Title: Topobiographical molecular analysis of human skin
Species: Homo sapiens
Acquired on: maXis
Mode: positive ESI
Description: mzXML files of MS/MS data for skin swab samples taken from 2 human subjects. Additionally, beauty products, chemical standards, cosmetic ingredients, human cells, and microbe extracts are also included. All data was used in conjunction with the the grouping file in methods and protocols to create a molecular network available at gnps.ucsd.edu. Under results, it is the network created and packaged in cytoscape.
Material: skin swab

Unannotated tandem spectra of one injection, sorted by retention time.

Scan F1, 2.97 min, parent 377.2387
strong (>30%): 171.103 189.112
medium (5-30%): 123.118 132.079 166.092 172.105 175.102 177.115 185.118 197.110 199.123 213.156 219.126 243.133 257.095 323.132 349.180 375.196

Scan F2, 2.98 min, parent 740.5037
strong (>30%): 110.074 111.047 129.053 137.056 173.086 177.109 179.097 195.964 277.203 324.115 339.046 719.418 720.418 723.451 724.448 736.429 737.430 738.444

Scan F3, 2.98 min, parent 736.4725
strong (>30%): 719.409 720.420 733.491
medium (5-30%): 100.077 110.072 112.046 167.068 171.029 267.128 277.150 286.120 369.985 387.163 534.830 661.785 675.382 723.429 734.488

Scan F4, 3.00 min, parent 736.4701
strong (>30%): 719.408 720.408 721.403 733.488 734.494
medium (5-30%): 177.110 205.048 209.051 289.112 345.111 345.194 354.146 576.681 649.987 673.125 684.303 689.889 723.439

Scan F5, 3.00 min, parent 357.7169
strong (>30%): 338.196 349.185
medium (5-30%): 105.034 133.087 163.074 165.091 205.046 230.113 233.071 263.148 331.178 338.695 340.204 346.710 347.208 349.686 351.202 355.133

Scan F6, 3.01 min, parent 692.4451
strong (>30%): 675.381 676.384
medium (5-30%): 99.043 111.044 129.105 133.084 173.082 173.137 177.109 221.139 240.153 248.121 285.134 351.193 375.200 393.209 631.341 679.414

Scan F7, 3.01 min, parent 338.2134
strong (>30%): 329.186
medium (5-30%): 102.070 109.067 133.084 177.111 188.103 197.116 219.124 233.075 276.153 279.173 285.164 301.205 318.693 321.120 329.687 336.149 336.201

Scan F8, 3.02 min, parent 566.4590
strong (>30%): 114.093 208.181 209.165 210.168 227.176 228.163 322.263
medium (5-30%): 111.045 116.067 140.066 143.075 226.187 260.081 281.049 346.214 453.739 535.648 552.579

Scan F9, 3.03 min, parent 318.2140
strong (>30%): 133.086 155.100 177.112 199.125 221.139
medium (5-30%): 124.080 146.093 149.059 150.062 167.033 187.112 240.151 243.151 274.173 283.154 296.690 309.191 316.248

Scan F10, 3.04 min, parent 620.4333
strong (>30%): 105.070 147.074 169.137 172.115 187.004 200.015 215.096 262.047 265.152 271.098 277.137 277.972 377.203 431.134 492.353 542.281 603.371 616.337

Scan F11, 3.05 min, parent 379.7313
strong (>30%): 133.085 248.141 360.206 371.197 371.698
medium (5-30%): 171.102 177.113 189.112 230.112 241.136 305.154 360.712 361.204 362.223 368.720 369.223 372.202 373.211

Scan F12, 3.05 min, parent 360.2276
strong (>30%): 99.044 133.085 163.075 199.122 219.121 221.140 241.135 351.201
medium (5-30%): 105.033 175.098 177.113 188.103 195.120 197.111 199.097 263.148 327.213 343.151

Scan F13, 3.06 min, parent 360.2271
strong (>30%): 133.085 163.076 177.113 219.125 241.136 263.149 351.199
medium (5-30%): 111.041 122.062 144.076 175.095 197.110 221.138 261.135 283.176 316.178 326.231 349.184

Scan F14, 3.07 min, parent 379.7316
strong (>30%): 171.101 189.111 248.138 360.206 371.198 371.701
medium (5-30%): 133.086 190.114 208.099 230.116 274.139 349.181 360.707 363.220 368.721 369.224 372.198 373.214

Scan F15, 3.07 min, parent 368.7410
strong (>30%): 241.136 360.206 367.208
medium (5-30%): 111.042 133.085 139.051 199.131 218.131 236.139 263.149 310.177 313.181 349.186 360.711 362.728 366.133 367.147 367.182

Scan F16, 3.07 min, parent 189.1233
strong (>30%): 125.096 171.101
medium (5-30%): 95.085 97.101 107.065 107.086 109.106 111.047 115.055 125.124 126.098 134.058 135.080 144.111 149.043 154.908 161.062 172.104

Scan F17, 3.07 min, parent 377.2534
strong (>30%): 171.101 189.112 248.139 360.206 371.199
medium (5-30%): 107.084 125.096 135.081 172.105 190.115 263.144 368.719 369.219 370.739 371.700 372.199 375.172 375.197

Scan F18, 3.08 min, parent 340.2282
strong (>30%): 133.086 155.100 163.074 177.112 199.126 221.138
medium (5-30%): 134.090 146.092 168.105 171.100 181.051 189.116 222.143 243.152 296.183 318.195 338.110 338.196

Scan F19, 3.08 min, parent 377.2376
strong (>30%): 171.102 189.112
medium (5-30%): 97.101 125.094 172.102 188.102 190.117 248.139 375.169 375.193
weak (<5%): 107.084 120.079 125.060 128.079 133.084 155.103 252.070 316.283

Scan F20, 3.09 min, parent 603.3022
strong (>30%): 227.058 245.070 415.164
medium (5-30%): 171.030 209.048 263.081 416.166 433.178
weak (<5%): 129.101 189.050 191.040 228.064 246.071 247.073 264.099 265.106 413.268 417.168

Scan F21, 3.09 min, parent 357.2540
strong (>30%): 163.075 340.207 348.720 351.199
medium (5-30%): 100.051 114.090 144.080 177.111 183.098 209.111 324.213 340.712 341.246 343.160 349.226 349.728 351.699 355.175

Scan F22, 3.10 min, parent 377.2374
strong (>30%): 171.101 189.112
medium (5-30%): 125.096 133.084 172.105 190.116 248.138
weak (<5%): 97.101 107.087 135.079 143.108 177.110 191.117 210.118 211.173 243.150 375.184 377.240

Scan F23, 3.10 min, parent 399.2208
strong (>30%): 211.094
medium (5-30%): 133.086 208.097 212.099 263.146 285.164 382.220 383.159 397.180
weak (<5%): 132.077 173.079 213.097 241.136 327.195 349.183 382.715 391.195 397.218

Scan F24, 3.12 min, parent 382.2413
strong (>30%): 133.086 177.113 197.110 219.123 221.137 241.136 263.149 371.229 373.215
medium (5-30%): 99.043 134.090 185.111 195.124 199.125 239.147 307.675 370.739 373.713

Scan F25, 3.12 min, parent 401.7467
strong (>30%): 393.210 393.711
medium (5-30%): 133.086 177.114 296.150 307.174 318.168 338.202 382.218 382.724 390.736 391.192 391.234 392.744 394.211 395.231 399.252 399.747

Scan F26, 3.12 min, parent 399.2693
strong (>30%): 382.222 390.732 393.213 393.713
medium (5-30%): 133.084 221.135 239.083 274.140 331.173 375.198 382.721 384.727 391.191 391.234 391.733 392.232 392.753 394.214

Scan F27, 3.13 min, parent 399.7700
strong (>30%): 382.220 390.734 393.211
medium (5-30%): 177.108 274.139 307.171 349.183 360.202 382.719 383.220 383.727 384.237 391.194 391.233 391.729 392.754 393.711 397.738

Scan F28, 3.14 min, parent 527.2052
strong (>30%): 181.049 185.080
medium (5-30%): 153.055 154.063 182.051 199.060 325.091 343.104 344.107
weak (<5%): 126.061 139.044 167.071 183.054 186.084 227.090 241.073 523.784 525.378

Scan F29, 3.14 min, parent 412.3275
strong (>30%): 133.086 182.152 209.162 210.150 211.155 227.173 403.790 404.232 404.294 406.246 406.751 410.225
medium (5-30%): 111.044 128.068 226.190 326.278 331.743 397.738

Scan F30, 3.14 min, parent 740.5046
strong (>30%): 723.437 724.438
medium (5-30%): 133.086 263.159 295.096 315.117 325.180 326.250 328.123 397.235 441.272 630.984 636.399 699.106 720.404 722.415 725.451 737.866

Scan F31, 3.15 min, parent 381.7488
strong (>30%): 362.222 370.737 373.214 373.716
medium (5-30%): 133.086 144.076 177.113 188.102 199.124 210.116 232.127 243.154 254.143 362.724 371.235 374.217 379.168 379.246

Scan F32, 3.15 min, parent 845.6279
strong (>30%): 117.055 159.081 181.095 191.124 199.153 218.127 234.080 258.052 315.181 374.184 420.240 433.043 473.118 563.220 642.094 707.907 721.422 843.870

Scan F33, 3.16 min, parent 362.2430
strong (>30%): 133.085 155.099 163.074 177.111 199.125 221.139 243.153 326.232 340.209
medium (5-30%): 102.067 146.096 164.077 195.118 265.163 308.218 345.151 354.759 360.149

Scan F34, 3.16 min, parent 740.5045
strong (>30%): 123.049 133.084 177.111 376.225 397.237 499.190 723.430 724.440 725.442
medium (5-30%): 107.052 158.114 440.932 447.266 485.297 499.945 510.100 722.411 729.326

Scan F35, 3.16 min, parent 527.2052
strong (>30%): 181.050
medium (5-30%): 138.030 140.047 153.054 154.058 177.109 182.052 185.080 186.087 199.061 282.140 283.084 325.094 343.101 344.102 524.266
weak (<5%): 133.087 327.097

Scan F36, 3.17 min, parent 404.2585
strong (>30%): 133.086 177.111 195.125 199.124 219.125 221.138 241.141 243.154 263.149 327.200 395.227 398.281
medium (5-30%): 175.100 232.126 239.148 329.185 351.207 382.212

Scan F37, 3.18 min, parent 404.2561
strong (>30%): 133.086 175.099 177.113 241.135 263.151 285.161 307.175 395.226
medium (5-30%): 129.051 188.105 197.111 199.124 219.121 221.138 327.202 329.686 349.188 396.223

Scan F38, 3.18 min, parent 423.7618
strong (>30%): 412.745 413.247 415.224 415.725
medium (5-30%): 133.086 177.109 263.153 274.140 296.147 404.232 404.736 405.233 413.749 414.245 414.759 416.228 417.739 421.258

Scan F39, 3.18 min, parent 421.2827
strong (>30%): 404.231 412.746 413.244 415.223 415.724
medium (5-30%): 131.072 177.113 241.140 252.125 265.108 274.141 404.740 405.228 412.293 413.749 414.758 419.224 419.756

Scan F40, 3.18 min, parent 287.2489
strong (>30%): 184.169
medium (5-30%): 103.073 107.048 113.058 128.118 149.026 174.148 185.172 195.077 232.140 239.113 240.052 243.153 253.078 262.050 269.133 269.169 285.277

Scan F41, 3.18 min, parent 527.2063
strong (>30%): 181.050
medium (5-30%): 125.060 133.084 153.054 154.061 155.071 182.051 183.127 185.081 186.085 199.062 325.090 343.104 365.130 525.280
weak (<5%): 139.040 462.715 487.220

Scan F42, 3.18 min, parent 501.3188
strong (>30%): 133.087 135.082 177.106 213.086 239.146 248.099 283.167 285.187 293.138 327.202 442.118 466.435 487.305 490.266 494.811 498.321 498.484 499.193

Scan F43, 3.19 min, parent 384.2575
strong (>30%): 133.087 177.111 199.126 221.139 243.152
medium (5-30%): 102.070 155.099 190.117 195.123 196.126 219.127 241.128 265.081 265.165 287.172 349.204 365.232 382.219

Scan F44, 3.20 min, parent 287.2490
strong (>30%): 184.170
medium (5-30%): 103.052 103.073 110.068 116.070 119.083 123.845 127.113 128.113 131.106 140.120 163.148 185.173 207.143 226.038 230.088 251.132 285.279

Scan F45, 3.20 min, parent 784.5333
strong (>30%): 136.075 222.138 767.462
medium (5-30%): 133.088 137.061 142.080 197.121 221.140 306.182 331.123 343.097 353.223 385.237 415.241 616.806 674.333 768.465 769.462

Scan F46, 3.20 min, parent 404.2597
strong (>30%): 395.227
medium (5-30%): 105.036 133.086 177.109 195.126 199.126 232.132 233.078 309.191 373.218 373.708 384.736 387.141 392.750 393.251 395.729 396.229 396.726

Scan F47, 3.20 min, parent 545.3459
strong (>30%): 181.049 337.104 534.296 534.798 542.277 542.806 543.308
medium (5-30%): 133.087 199.062 217.102 325.098 338.113 343.104 344.109 393.204 419.226 543.360 543.809

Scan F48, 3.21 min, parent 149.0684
strong (>30%): 105.033
medium (5-30%): 89.125 91.054 105.077 106.037 109.030 113.959 123.118 132.004 133.027 133.100 147.050

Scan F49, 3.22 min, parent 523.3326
strong (>30%): 181.049 343.102
medium (5-30%): 133.087 153.053 176.100 184.077 184.106 185.080 195.118 199.055 221.140 243.120 294.173 325.094 501.298 512.279 521.255 521.295

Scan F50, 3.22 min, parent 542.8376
strong (>30%): 531.819 534.295 534.798 540.332
medium (5-30%): 133.087 177.113 181.049 233.082 343.103 344.109 523.304 523.805 524.299 527.176 532.327 540.381 540.830 541.335

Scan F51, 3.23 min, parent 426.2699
strong (>30%): 133.086 177.112 199.123 241.138 263.151 307.173 351.199 404.229 414.766 415.267 417.239 417.741
medium (5-30%): 197.111 243.148 254.143 329.179 371.227 382.214

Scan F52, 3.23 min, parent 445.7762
strong (>30%): 233.079 234.081 426.744 434.756 435.261 436.771 437.236 437.738
medium (5-30%): 133.086 391.218 393.211 426.251 427.246 428.268 437.685 438.237 443.279 443.774

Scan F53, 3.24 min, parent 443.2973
strong (>30%): 233.079
medium (5-30%): 234.083 426.243 434.761 435.264 436.776 437.236 437.746 441.773
weak (<5%): 99.045 133.086 221.138 303.138 318.162 371.225 393.201 426.744 435.764

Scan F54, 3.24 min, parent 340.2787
strong (>30%): 105.033 163.074
medium (5-30%): 153.055 181.051 194.076 210.155 213.051 226.193 227.173 276.727 297.080 309.237 321.169 322.179 326.088 331.260 331.750 338.204

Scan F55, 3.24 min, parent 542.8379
strong (>30%): 181.050 343.101 531.816 534.293
medium (5-30%): 133.087 165.089 185.080 261.129 501.283 510.000 523.307 523.799 527.170 532.322 532.824 534.795 540.332 540.834

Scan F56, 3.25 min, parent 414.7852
strong (>30%): 133.086 221.137 233.077 392.751 406.248 406.752 412.798
medium (5-30%): 177.114 182.155 199.125 207.098 232.130 254.141 276.158 295.690 384.240 407.249 407.750

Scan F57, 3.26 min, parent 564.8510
strong (>30%): 133.085 437.237 545.317 545.815 553.830 554.331 556.310 556.810 562.341 562.846
medium (5-30%): 177.111 283.178 305.159 393.215 554.833 557.313 557.809 563.346

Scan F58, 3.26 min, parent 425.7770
strong (>30%): 133.087 276.154 406.248 414.763 415.260 417.241 417.740 423.774
medium (5-30%): 177.110 210.113 221.140 241.137 254.144 415.765 418.241 423.201 423.275 424.232

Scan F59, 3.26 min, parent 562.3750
strong (>30%): 553.830 554.332 556.307 556.809
medium (5-30%): 133.085 155.068 181.049 243.121 305.157 349.187 351.212 393.207 481.259 545.314 554.822 557.303 559.300 560.314

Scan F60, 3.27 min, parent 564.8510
strong (>30%): 545.317 553.831 554.329 556.308 556.810 557.311 562.345 562.846
medium (5-30%): 133.085 181.050 305.158 335.156 343.106 438.241 481.260 546.310 547.322 563.347
